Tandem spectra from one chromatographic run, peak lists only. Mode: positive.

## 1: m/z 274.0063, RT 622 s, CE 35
top, > 70 %: 256.167
high, 30–70 %: 227.990; 246.194; 255.216
mid, 10–30 %: 201.244; 201.940; 210.067; 212.053; 217.247; 230.054; 233.013; 238.113; 244.085; 259.136
low, ≤ 10 %: 121.134; 145.071; 149.081; 159.180; 165.112; 168.171; 170.202; 172.224; 186.078; 189.150; 190.217; 203.186; 213.936; 216.137; 237.182; 247.182; 252.816; 253.769; 262.165

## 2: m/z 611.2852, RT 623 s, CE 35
top, > 70 %: 398.295; 449.230
high, 30–70 %: 397.261; 448.228; 578.206
mid, 10–30 %: 195.114; 366.228; 399.274; 437.190; 450.316
low, ≤ 10 %: 196.114; 236.093; 237.149; 365.297; 368.238; 369.221; 436.187; 579.239; 593.263

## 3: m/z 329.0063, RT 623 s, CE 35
top, > 70 %: 252.882; 287.911
high, 30–70 %: 251.040; 283.067
mid, 10–30 %: 166.033; 174.961; 269.084; 284.992; 286.002; 287.073; 300.938; 310.761; 311.368
low, ≤ 10 %: 99.055; 167.027; 177.067; 181.033; 195.040; 217.062; 224.747; 239.078; 255.175; 265.238; 271.077; 284.118; 292.959; 296.970; 305.823; 313.176

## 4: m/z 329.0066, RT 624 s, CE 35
top, > 70 %: 252.935; 288.014
high, 30–70 %: 250.943; 282.993; 310.962
mid, 10–30 %: 166.185; 175.094; 187.133; 238.949; 268.902; 285.009; 286.212; 293.071
low, ≤ 10 %: 176.900; 203.239; 225.987; 241.074; 267.188; 284.089; 297.196; 298.987; 300.328; 301.152; 305.863; 309.780

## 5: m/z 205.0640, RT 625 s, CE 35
top, > 70 %: 159.145; 188.024

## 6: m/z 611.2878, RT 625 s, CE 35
top, > 70 %: 398.249; 449.225
high, 30–70 %: 397.219; 448.199
mid, 10–30 %: 195.081; 366.189; 399.284; 437.111; 450.271; 578.287
low, ≤ 10 %: 196.176; 236.174; 365.229; 367.333; 368.360; 369.352; 436.136; 579.223; 593.347

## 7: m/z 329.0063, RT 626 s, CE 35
top, > 70 %: 253.006; 288.028
high, 30–70 %: 250.908; 310.882
mid, 10–30 %: 174.935; 187.029; 283.067; 284.308; 285.061; 286.078; 286.868; 292.950; 305.819
low, ≤ 10 %: 166.161; 240.814; 257.198; 268.771; 271.214; 297.246; 299.137; 300.995; 308.976; 311.891; 319.971

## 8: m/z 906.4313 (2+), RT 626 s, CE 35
top, > 70 %: 341.235; 531.141; 573.944; 712.287; 807.807; 862.178
high, 30–70 %: 343.986; 528.997

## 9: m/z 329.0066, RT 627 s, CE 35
top, > 70 %: 252.943; 287.865
high, 30–70 %: 250.964; 283.127; 285.096; 310.972
mid, 10–30 %: 175.038; 238.940; 268.949; 286.170; 293.261; 299.062; 305.836
low, ≤ 10 %: 98.962; 177.041; 181.125; 187.236; 197.212; 218.232; 227.046; 245.309; 267.086; 276.212; 280.981; 296.889; 312.263; 319.908

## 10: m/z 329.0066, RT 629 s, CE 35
top, > 70 %: 252.984; 287.940
high, 30–70 %: 250.956; 293.076
mid, 10–30 %: 175.041; 187.108; 283.202; 285.132; 286.010; 311.215
low, ≤ 10 %: 128.894; 176.942; 239.104; 269.130; 297.173; 301.072; 305.798

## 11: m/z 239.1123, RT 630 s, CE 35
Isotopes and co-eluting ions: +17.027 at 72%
top, > 70 %: 198.072
high, 30–70 %: 162.815; 193.194; 221.028; 222.994
mid, 10–30 %: 145.032; 194.150; 195.075; 197.194; 206.214; 210.920; 213.116; 215.802; 223.920; 230.117
low, ≤ 10 %: 73.010; 127.157; 133.170; 144.089; 164.989; 166.155; 167.112; 168.081; 169.206; 171.138; 188.177; 191.934; 196.094; 221.980

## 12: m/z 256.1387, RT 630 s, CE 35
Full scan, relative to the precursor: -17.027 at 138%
top, > 70 %: 239.086

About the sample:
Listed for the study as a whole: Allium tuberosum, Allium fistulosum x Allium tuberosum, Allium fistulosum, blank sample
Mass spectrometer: LTQ-FT (Thermo Fisher Scientific)
This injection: cultivar: Nakamidori; organism: Allium fistulosum x Allium tuberosum; tissue: leaf
Dataset: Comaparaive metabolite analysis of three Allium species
